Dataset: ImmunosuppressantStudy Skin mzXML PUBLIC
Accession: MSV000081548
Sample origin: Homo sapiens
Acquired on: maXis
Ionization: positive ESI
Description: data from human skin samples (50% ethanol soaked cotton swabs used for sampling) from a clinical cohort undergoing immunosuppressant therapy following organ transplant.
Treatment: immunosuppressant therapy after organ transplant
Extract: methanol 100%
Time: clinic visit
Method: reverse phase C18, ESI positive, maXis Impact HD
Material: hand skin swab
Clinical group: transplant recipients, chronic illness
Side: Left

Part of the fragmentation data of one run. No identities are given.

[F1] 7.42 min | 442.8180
[95.0870, 4]  [99.0462, 4]  [101.0561, 4]  [107.0543, 4]  [131.0858, 4]  [133.0861, 4]  [135.0786, 3]  [135.1225, 5]  [136.1199, 3]  [157.0789, 4]  [163.0753, 4]  [175.1098, 4]  [181.0973, 4]  [185.1357, 3]  [190.0957, 5]  [195.1007, 5]  [202.1648, 4]  [212.1056, 3]  [239.0833, 4]  [243.1304, 3]  [252.1914, 4]  [301.0259, 4]  [306.2483, 5]  [311.2950, 100]  [312.2986, 14]  [314.2245, 5]  [325.2630, 4]  [325.3075, 9]  [326.3131, 3]  [339.3182, 4]  [405.2745, 5]  [435.2053, 5]  [440.3242, 3]  [441.2590, 4]

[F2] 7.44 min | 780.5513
[105.0690, 4]  [111.0809, 4]  [124.1107, 3]  [125.0971, 5]  [130.0936, 4]  [135.0438, 3]  [135.0808, 4]  [147.1163, 4]  [149.1037, 4]  [177.1127, 5]  [184.0714, 6]  [192.1055, 4]  [193.1613, 4]  [197.1590, 4]  [205.0926, 5]  [205.1233, 3]  [211.1160, 4]  [223.1402, 5]  [227.1320, 8]  [240.2364, 3]  [241.1499, 5]  [275.2073, 4]  [278.1422, 4]  [283.2642, 4]  [309.2794, 12]  [321.2459, 4]  [375.2822, 4]  [395.1608, 4]  [436.3202, 4]  [439.3680, 4]  [452.7533, 4]  [521.3873, 4]  [777.4796, 6]  [778.4993, 8]  [778.9581, 4]  [780.5552, 100]

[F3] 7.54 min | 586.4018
[89.0589, 71]  [111.1153, 64]  [123.0391, 53]  [123.1098, 53]  [137.1252, 53]  [140.1429, 55]  [147.1210, 57]  [153.1342, 57]  [171.1166, 57]  [175.1018, 53]  [193.0477, 53]  [196.1340, 55]  [217.1181, 55]  [223.0954, 67]  [249.1576, 59]  [257.1516, 55]  [262.1486, 53]  [271.2143, 53]  [284.2731, 66]  [311.2888, 76]  [315.1641, 57]  [317.1803, 55]  [327.2809, 64]  [329.1844, 60]  [331.3102, 64]  [333.2668, 62]  [345.2534, 55]  [347.1914, 55]  [462.2447, 57]  [467.3686, 98]  [468.3802, 100]  [470.4138, 57]  [507.3559, 62]  [558.0416, 76]  [569.5360, 71]  [570.5358, 57]

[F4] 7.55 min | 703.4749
[85.1210, 1]  [97.0683, 1]  [97.1027, 1]  [105.0689, 1]  [123.1187, 1]  [125.0973, 1]  [139.1169, 1]  [149.0984, 1]  [184.0707, 1]  [189.1191, 1]  [195.1006, 1]  [203.1485, 1]  [211.0908, 1]  [227.1284, 3]  [233.1225, 1]  [295.1520, 1]  [296.2271, 1]  [335.2189, 20]  [336.2228, 4]  [337.2242, 1]  [363.1834, 1]  [385.2222, 1]  [387.2345, 1]  [391.2452, 13]  [392.2483, 2]  [393.2469, 2]  [401.2261, 1]  [437.3437, 1]  [478.3468, 1]  [494.3011, 1]  [517.3452, 1]  [649.3956, 1]  [700.4395, 1]  [700.4914, 1]  [701.4788, 3]  [703.4753, 100]

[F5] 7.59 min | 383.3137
[103.0174, 7]  [109.0667, 5]  [137.0984, 6]  [137.1346, 6]  [145.1039, 13]  [151.1414, 6]  [164.9167, 6]  [170.0607, 6]  [262.2061, 6]  [265.1002, 6]  [279.1560, 6]  [320.0727, 7]  [383.3120, 100]

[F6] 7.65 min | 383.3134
[109.0632, 2]  [109.0997, 2]  [129.0508, 2]  [239.2033, 2]  [242.2839, 2]  [293.1416, 2]  [299.2731, 2]  [363.3211, 2]  [383.3133, 100]

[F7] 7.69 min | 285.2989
[77.0399, 46]  [79.0472, 28]  [88.0759, 41]  [91.0556, 25]  [92.0608, 23]  [93.0713, 51]  [95.0853, 49]  [96.9919, 23]  [97.0638, 43]  [97.1019, 20]  [101.0562, 22]  [102.0912, 38]  [107.0853, 49]  [108.0974, 30]  [109.0984, 28]  [111.0810, 26]  [112.1199, 24]  [116.1083, 28]  [121.1013, 24]  [124.1159, 25]  [125.1031, 30]  [126.0954, 30]  [136.1268, 20]  [139.1218, 26]  [149.1331, 18]  [167.1466, 26]  [225.0273, 22]  [228.2321, 37]  [229.2049, 29]  [240.2334, 26]  [244.1912, 23]  [247.2386, 29]  [285.2981, 100]

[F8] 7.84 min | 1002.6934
[87.0438, 4]  [89.0607, 4]  [107.0515, 3]  [111.0461, 2]  [118.0933, 3]  [155.0702, 8]  [171.1011, 2]  [177.1118, 4]  [189.1059, 3]  [199.0978, 4]  [221.1397, 3]  [227.1978, 7]  [241.1880, 2]  [283.2657, 3]  [299.1700, 3]  [309.2798, 3]  [311.2442, 3]  [311.2953, 100]  [312.2987, 32]  [313.2989, 6]  [332.1592, 2]  [349.1879, 3]  [355.3260, 4]  [375.1966, 3]  [419.2284, 2]  [427.1961, 2]  [443.3676, 4]  [513.3022, 2]  [521.3820, 3]  [556.3686, 2]  [587.5440, 3]  [675.4662, 3]  [919.5809, 3]  [985.6582, 4]  [1000.6672, 4]  [1002.6949, 13]

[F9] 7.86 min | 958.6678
[87.0427, 3]  [121.1008, 3]  [123.0436, 4]  [133.0835, 15]  [143.1054, 4]  [155.0742, 7]  [167.1543, 4]  [183.1830, 5]  [199.1004, 4]  [209.1144, 3]  [223.0926, 4]  [227.2009, 8]  [243.1242, 4]  [244.0137, 3]  [261.1342, 4]  [271.1686, 4]  [275.1610, 3]  [284.1793, 3]  [309.2780, 4]  [311.2949, 100]  [312.2969, 34]  [313.3008, 3]  [327.1996, 4]  [355.2112, 4]  [399.3459, 4]  [437.2274, 5]  [479.3683, 4]  [503.3317, 6]  [505.3422, 4]  [507.2796, 3]  [543.2938, 4]  [591.3275, 4]  [941.6424, 5]  [956.4547, 5]  [956.5961, 5]  [958.6647, 12]

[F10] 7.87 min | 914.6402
[99.0432, 3]  [99.0779, 2]  [111.0424, 3]  [125.0548, 2]  [133.0852, 8]  [137.0959, 2]  [155.0712, 3]  [171.1375, 7]  [175.0927, 2]  [177.1114, 3]  [217.1095, 3]  [227.2015, 5]  [243.1265, 2]  [287.1467, 2]  [305.1581, 2]  [311.2944, 100]  [312.2976, 18]  [313.2975, 4]  [355.3235, 2]  [443.3684, 2]  [898.6059, 3]  [911.5975, 2]  [914.6425, 10]

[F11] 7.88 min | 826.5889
[89.0615, 4]  [99.0411, 5]  [111.0429, 4]  [125.0962, 4]  [129.0531, 3]  [133.0841, 6]  [147.1163, 3]  [155.0706, 4]  [171.1363, 11]  [177.1138, 6]  [177.1660, 3]  [184.0465, 3]  [184.0708, 6]  [215.1604, 3]  [227.1999, 19]  [228.2031, 6]  [243.1180, 3]  [261.1304, 3]  [273.1858, 3]  [309.2779, 9]  [311.2945, 100]  [312.2982, 31]  [313.2992, 3]  [355.3154, 4]  [377.2155, 3]  [437.3648, 4]  [463.3336, 3]  [493.3513, 3]  [523.3558, 4]  [573.5836, 3]  [809.5704, 5]  [810.5673, 6]  [823.5558, 7]  [824.5020, 3]  [824.5787, 3]  [826.5820, 9]

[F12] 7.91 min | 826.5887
[87.0439, 2]  [89.0557, 3]  [97.0666, 2]  [99.0451, 5]  [125.0581, 3]  [133.0883, 4]  [155.0702, 4]  [157.0951, 3]  [173.1291, 2]  [177.1148, 4]  [184.0708, 4]  [193.1178, 4]  [199.0942, 3]  [222.2456, 2]  [227.1246, 3]  [227.1991, 11]  [243.1197, 3]  [255.2074, 3]  [283.2669, 3]  [296.2321, 3]  [301.2125, 3]  [305.1551, 4]  [309.2738, 2]  [311.2946, 100]  [311.3567, 4]  [312.2986, 22]  [313.3006, 4]  [353.3037, 2]  [383.2440, 2]  [397.3399, 3]  [449.2346, 2]  [645.4445, 3]  [809.5585, 3]  [823.5558, 5]  [823.8484, 4]  [824.5811, 3]
